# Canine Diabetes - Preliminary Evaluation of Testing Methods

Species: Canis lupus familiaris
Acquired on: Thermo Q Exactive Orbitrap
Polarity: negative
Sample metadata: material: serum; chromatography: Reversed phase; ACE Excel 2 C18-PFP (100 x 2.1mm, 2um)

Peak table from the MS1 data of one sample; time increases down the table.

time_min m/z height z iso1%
13.58 638.277 7.9e4 1 39
13.58 556.317 4.9e4 - -
13.60 528.310 3.6e5 1 28
13.60 295.228 1.1e5 1 17
13.61 353.200 6.6e4 1 17
13.61 271.228 3.4e4 - -
13.63 87.008 1.2e5 - -
13.63 112.999 1.1e5 - -
13.63 578.218 7.4e4 - -
13.63 546.281 7.3e4 1 34
13.65 116.961 7.8e4 - -
13.65 146.966 5.7e4 - -
13.65 197.963 3.4e4 - -
13.65 164.927 3.3e4 - -
13.67 258.916 4.0e4 - -
13.67 259.036 3.6e4 - -
13.68 319.228 9.2e4 - -
13.68 590.346 5.7e4 - -
13.70 313.239 5.9e4 - -
13.70 117.060 4.3e4 - -
13.70 256.098 3.9e4 - -
13.70 116.795 3.8e4 - -
13.70 365.230 3.3e4 - -
13.70 397.226 3.2e4 1 18
13.72 528.310 2.5e5 1 31
13.74 706.264 7.1e4 1 67
13.74 702.322 7.0e4 1 31
13.74 714.277 6.7e4 1 28
13.75 556.317 3.6e5 1 30
13.75 506.320 1.1e5 1 29
13.75 624.304 4.4e4 1 35
13.75 148.052 3.0e4 - -
13.76 271.228 5.5e4 - -
13.78 526.351 2.3e5 1 30
13.78 478.294 7.2e4 - -
13.78 222.077 6.5e4 - -
13.78 466.294 3.2e4 - -
13.81 328.904 4.9e4 - -
13.82 319.228 1.0e5 - -
13.82 688.294 6.6e4 1 55
13.82 684.349 6.3e4 - -
13.85 608.360 6.5e4 - -
13.85 592.361 4.1e4 - -
13.85 457.237 3.1e4 1 19
13.86 462.300 3.3e4 - -
13.89 313.238 6.9e4 - -
13.89 166.040 4.9e4 - -
13.89 504.309 4.5e4 - -
13.89 167.038 3.8e4 - -
13.90 297.243 8.0e4 - -
13.90 232.932 4.3e4 - -
13.90 243.196 3.6e4 - -
13.92 554.346 3.5e5 - -
13.92 387.215 1.2e5 - -
13.94 196.922 4.9e4 - -
13.96 552.367 2.3e5 1 36
13.96 466.294 1.5e5 - -
13.96 362.875 7.3e4 - -
13.96 271.228 4.1e4 - -
13.99 112.999 1.1e5 - -
14.00 592.362 2.1e5 1 31
14.01 291.160 6.0e4 1 22
14.03 92.929 4.1e4 - -
14.04 193.932 3.0e4 - -
14.05 260.916 1.2e5 - -
14.08 626.276 1.3e5 1 38
14.08 622.333 8.9e4 1 30
14.08 116.799 3.2e4 - -
14.09 544.317 5.9e4 1 36
14.11 773.582 1.5e5 - -
14.11 148.052 4.7e4 - -
14.11 121.052 4.6e4 - -
14.11 746.556 3.9e4 - -
14.11 108.020 3.4e4 - -
14.12 299.259 1.2e5 - -
14.12 247.170 1.1e5 - -
14.12 187.942 8.2e4 - -
14.12 262.911 5.7e4 - -
14.12 179.056 3.0e4 - -
14.14 219.854 3.9e4 - -
14.15 99.925 2.5e5 - -
14.15 361.205 1.3e5 - -
14.15 120.996 7.9e4 - -
14.16 167.837 6.1e4 - -
14.16 119.947 5.4e4 - -
14.18 212.911 8.8e4 - -
14.18 745.551 7.2e4 - -
14.18 257.858 4.7e4 - -
14.18 184.897 4.6e4 - -
14.18 848.545 3.4e4 - -
14.19 271.228 7.3e4 - -
14.19 895.554 6.5e4 - -
14.19 819.490 5.3e4 - -
14.19 208.825 3.4e4 - -
14.20 128.929 3.6e4 - -
14.20 739.513 3.5e4 1 21
14.20 239.059 3.3e4 - -
14.20 195.906 3.1e4 - -
14.22 580.362 5.5e4 - -
14.23 838.600 3.6e4 - -
14.25 325.184 4.2e5 - -
14.25 299.259 2.0e5 1 21
14.25 116.895 1.1e5 - -
14.25 185.916 6.1e4 - -
14.26 748.569 2.2e5 - -
14.26 102.933 1.7e5 - -
14.26 599.320 5.7e4 1 44
14.27 480.310 3.5e5 1 27
14.27 874.490 4.5e4 - -
14.27 295.228 3.9e4 - -
14.27 83.930 3.1e4 - -
14.27 876.501 3.0e4 - -
14.29 293.179 1.5e5 1 20
14.30 161.935 9.2e4 - -
14.32 326.187 8.4e4 - -
14.32 925.508 3.1e4 - -
14.33 218.853 2.7e5 - -
14.33 174.887 1.2e5 - -
14.33 169.834 8.0e4 - -
14.33 214.859 7.5e4 - -
14.33 749.573 7.0e4 1 25
14.33 286.841 5.5e4 - -
14.33 509.124 5.3e4 - -
14.33 820.498 3.3e4 - -
14.34 299.259 2.4e5 1 19
14.34 159.939 1.5e5 - -
14.34 774.586 6.6e4 - -
14.36 155.866 7.1e4 - -
14.36 252.903 5.0e4 - -
14.36 171.831 4.3e4 - -
14.36 817.536 3.7e4 - -
14.37 894.549 1.2e5 - -
14.37 153.868 1.1e5 - -
14.37 199.851 8.2e4 - -
14.37 176.884 5.0e4 - -
14.37 896.560 3.1e4 1 48
14.38 158.941 3.4e4 - -
14.40 256.846 2.2e5 - -
14.40 102.933 1.6e5 - -
14.40 818.538 5.1e4 - -
14.41 290.854 3.9e4 - -
14.44 640.292 3.9e5 1 40
14.44 558.333 1.6e5 1 33
14.44 538.127 5.6e4 - -
14.44 708.280 4.7e4 - -
14.44 740.218 3.2e4 - -
14.45 636.350 2.1e5 1 30
14.45 116.962 1.2e5 - -
14.45 716.293 3.4e4 - -
14.45 775.591 3.1e4 - -
14.48 580.235 2.4e5 1 35
14.48 548.297 1.3e5 1 29
14.51 116.895 1.3e5 - -
14.51 179.056 3.4e4 - -
14.52 217.854 1.7e5 - -
14.53 898.491 2.0e5 - -
14.53 900.499 6.7e4 1 37
14.53 257.845 5.1e4 - -
14.55 99.925 2.6e5 - -
14.56 174.863 7.6e4 - -
14.56 924.506 4.3e4 - -
14.56 176.859 3.6e4 - -
14.57 220.849 9.9e4 - -
14.59 116.795 6.3e4 - -
14.59 764.523 3.6e4 - -
14.59 295.228 3.2e4 - -
14.61 337.205 3.7e4 - -
14.63 196.025 9.3e4 - -
14.63 638.298 8.0e4 1 36
14.63 740.218 4.6e4 - -
14.63 149.047 4.2e4 - -
14.64 508.334 2.7e5 1 30
14.64 130.936 4.2e4 - -
14.64 191.057 3.3e4 - -
14.65 716.292 9.2e4 1 35
14.65 668.288 6.1e4 1 39
14.65 626.322 4.8e4 - -
14.65 585.352 3.7e4 - -
14.65 117.063 3.1e4 - -
14.65 180.924 3.1e4 - -
14.67 708.281 1.1e5 1 49
14.67 203.939 9.3e4 - -
14.67 205.937 7.1e4 - -
14.67 704.336 5.4e4 1 49
14.68 466.330 4.7e4 - -
14.72 112.999 8.1e4 - -
14.72 299.259 7.0e4 - -
14.74 594.378 1.2e5 1 37
14.74 464.315 5.4e4 - -
14.74 764.523 4.3e4 - -
14.75 99.925 2.6e5 - -
14.75 838.601 4.3e4 - -
14.78 258.916 3.4e4 - -
14.79 829.576 1.7e5 - -
14.79 830.590 1.5e5 - -
14.79 832.606 1.3e5 1 52
14.79 117.061 7.3e4 - -
14.80 803.564 2.0e5 - -
14.80 102.932 1.6e5 - -
14.80 894.548 1.2e5 1 61
14.80 882.622 5.0e4 - -
14.80 749.573 4.7e4 - -
14.80 818.534 4.5e4 - -
14.80 269.212 3.7e4 - -
14.80 232.933 3.4e4 - -
14.80 743.544 3.1e4 - -
14.82 165.041 1.5e5 - -
14.82 240.060 1.2e5 - -
14.82 816.526 7.9e4 - -
14.82 241.056 6.5e4 - -
14.82 223.028 6.4e4 - -
14.82 507.122 5.7e4 1 33
14.82 290.854 3.7e4 - -
14.83 345.186 6.6e4 - -
14.84 339.200 1.2e5 1 27
14.84 831.594 6.7e4 - -
14.84 856.602 6.1e4 - -
14.86 99.925 2.6e5 - -
14.87 804.574 2.4e5 1 46
14.87 738.506 7.0e4 - -
14.87 874.489 4.0e4 - -
14.88 898.491 2.3e5 1 61
14.88 636.391 1.8e5 1 36
14.88 91.030 5.3e4 - -
14.88 104.025 4.3e4 - -
14.88 817.534 4.3e4 - -
14.88 299.259 4.0e4 - -
14.88 90.009 3.9e4 - -
14.88 138.067 3.8e4 - -
14.88 83.930 3.0e4 - -
14.90 108.020 5.9e4 - -
14.90 186.078 3.5e4 - -
14.90 134.073 3.0e4 - -
14.91 742.540 5.7e4 - -
14.93 875.565 1.9e5 - -
14.93 464.314 3.8e4 - -
14.94 99.925 3.0e5 - -
14.94 554.383 6.2e4 1 40
14.95 855.593 1.1e5 - -
14.95 257.858 3.6e4 - -
14.97 197.808 5.5e4 - -
14.97 297.243 4.8e4 - -
14.97 249.149 4.1e4 - -
14.97 885.547 3.1e4 - -
14.98 98.939 1.7e5 - -
14.98 838.605 3.3e4 - -
14.99 876.499 3.1e4 - -
15.01 874.561 3.5e5 - -
15.01 195.811 5.3e4 - -
15.02 876.573 7.3e4 1 32
15.03 582.377 4.6e4 - -
15.05 946.491 4.3e4 - -
15.09 271.228 1.3e5 - -
15.09 297.243 5.5e4 - -
15.10 91.030 5.5e4 - -
15.13 269.212 5.6e4 - -
15.14 776.545 3.6e4 1 52
15.16 854.588 2.5e5 - -
15.16 901.503 4.2e4 - -
15.17 90.009 1.1e5 - -
15.17 95.025 7.2e4 - -
15.17 104.025 5.4e4 - -
15.17 159.067 4.5e4 - -
15.17 926.515 3.8e4 - -
15.17 806.583 3.7e4 - -
15.17 966.478 3.6e4 - -
15.17 799.534 3.4e4 - -
15.17 186.078 3.4e4 - -
15.17 184.063 3.0e4 - -
15.20 853.579 3.5e5 - -
15.20 116.895 1.4e5 - -
15.20 801.548 3.5e4 - -
15.21 582.377 1.4e5 1 29
15.21 116.795 6.0e4 - -
15.21 117.060 6.0e4 - -
15.22 104.025 4.4e4 - -
15.25 838.595 3.1e4 - -
15.28 124.052 1.1e5 - -
15.28 148.052 7.6e4 - -
15.28 119.025 4.0e4 - -
15.28 175.062 3.6e4 - -
15.28 172.063 3.4e4 - -
15.28 120.020 3.3e4 - -
15.28 164.047 3.2e4 - -
15.28 134.072 3.1e4 - -
15.29 591.390 4.6e4 1 48
15.29 186.078 4.0e4 - -
15.31 98.939 1.6e5 - -
15.32 301.217 1.3e5 - -
15.34 90.009 4.0e4 - -
15.36 666.398 8.1e4 - -
15.37 159.067 5.7e4 - -
15.37 155.036 3.2e4 - -
15.37 223.798 3.1e4 - -
15.39 798.529 6.1e4 - -
15.40 99.925 2.9e5 - -
15.40 303.233 3.1e4 - -
15.41 676.420 6.9e4 1 36
15.44 220.147 7.6e4 - -
15.46 277.217 6.7e4 - -
15.46 925.508 5.5e4 - -
15.46 116.798 4.3e4 - -
15.46 425.148 4.1e4 - -
15.47 91.030 6.7e4 - -
15.47 901.581 5.3e4 - -
15.48 99.925 2.8e5 - -
15.48 116.961 1.4e5 - -
15.50 885.551 3.3e4 - -
15.51 98.939 1.6e5 - -
15.54 277.217 3.9e4 - -
15.55 159.067 6.1e4 - -
15.55 150.067 5.2e4 - -
15.55 155.036 5.0e4 - -
15.55 184.063 4.4e4 - -
15.55 198.078 4.3e4 - -
15.55 175.062 4.3e4 - -
15.55 134.072 4.1e4 - -
15.55 121.041 3.7e4 - -
15.55 169.052 3.5e4 - -
15.55 162.067 3.4e4 - -
15.55 194.974 3.4e4 - -
15.55 164.047 3.2e4 - -
15.57 900.578 8.6e4 - -
15.57 112.999 7.6e4 - -
15.57 219.853 6.1e4 - -
15.57 83.930 3.1e4 - -
15.59 176.859 5.1e4 - -
15.59 215.857 3.0e4 - -
15.59 288.837 3.0e4 - -
15.60 218.853 3.7e5 - -
15.60 316.779 3.6e4 - -
15.63 117.060 8.0e4 - -
15.63 210.821 4.0e4 - -
15.64 116.796 7.5e4 - -
15.64 340.859 3.8e4 - -
15.66 240.060 9.0e4 - -
15.66 241.056 5.3e4 - -
15.67 313.078 2.7e5 1 24
15.67 116.895 1.5e5 - -
15.67 581.140 8.0e4 1 49
15.67 223.028 6.5e4 - -
15.70 92.025 2.7e5 - -
15.70 214.859 1.2e5 - -
15.70 286.841 8.1e4 - -
15.70 90.009 4.7e4 - -
15.71 99.925 3.1e5 - -
15.71 174.863 1.1e5 - -
15.72 896.477 4.9e4 - -
15.74 327.233 3.3e5 1 24
15.74 824.545 2.8e5 - -
15.74 142.924 3.2e4 - -
15.77 90.009 1.0e5 - -
15.77 104.025 8.1e4 - -
15.77 97.041 3.9e4 - -
15.77 95.025 3.8e4 - -
15.77 155.036 3.1e4 - -
15.77 80.025 3.0e4 - -
15.78 186.079 4.7e4 - -
15.78 120.020 3.4e4 - -
15.78 198.078 3.1e4 - -
15.79 212.911 1.1e5 1 19
15.79 375.132 4.9e4 - -
15.79 897.480 3.1e4 - -
15.79 258.845 3.1e4 - -
15.81 201.906 4.2e4 - -
15.81 200.859 3.9e4 - -
15.81 196.902 3.8e4 - -
15.81 102.949 3.4e4 - -
15.82 262.911 6.0e4 - -
15.83 155.866 1.2e5 - -
15.83 198.897 4.0e4 - -
15.83 161.914 3.6e4 - -
15.85 99.925 2.9e5 - -
15.85 153.868 1.7e5 - -
15.85 332.846 3.1e4 - -
15.86 137.892 2.4e5 1 5
15.86 825.548 1.6e5 - -
15.86 220.849 1.4e5 - -
15.86 117.060 7.9e4 - -
15.86 195.906 3.9e4 - -
15.87 132.900 3.2e5 - -
15.87 171.831 7.7e4 - -
15.89 138.890 1.2e5 - -
15.89 254.852 4.8e4 - -
15.90 118.933 3.8e5 - -
15.90 194.906 2.3e5 - -
15.91 104.025 7.2e4 - -
15.92 99.925 3.1e5 - -
15.92 401.148 1.3e5 - -
15.92 353.142 1.1e5 1 33
15.92 253.217 7.1e4 - -
15.94 217.854 2.6e5 - -
15.94 98.939 2.2e5 - -
15.94 167.837 1.1e5 - -
15.94 199.851 8.5e4 - -
15.94 716.451 3.8e4 1 30
15.94 180.840 3.7e4 - -
15.95 169.834 1.3e5 - -
15.95 118.923 9.2e4 - -
15.95 116.798 4.7e4 - -
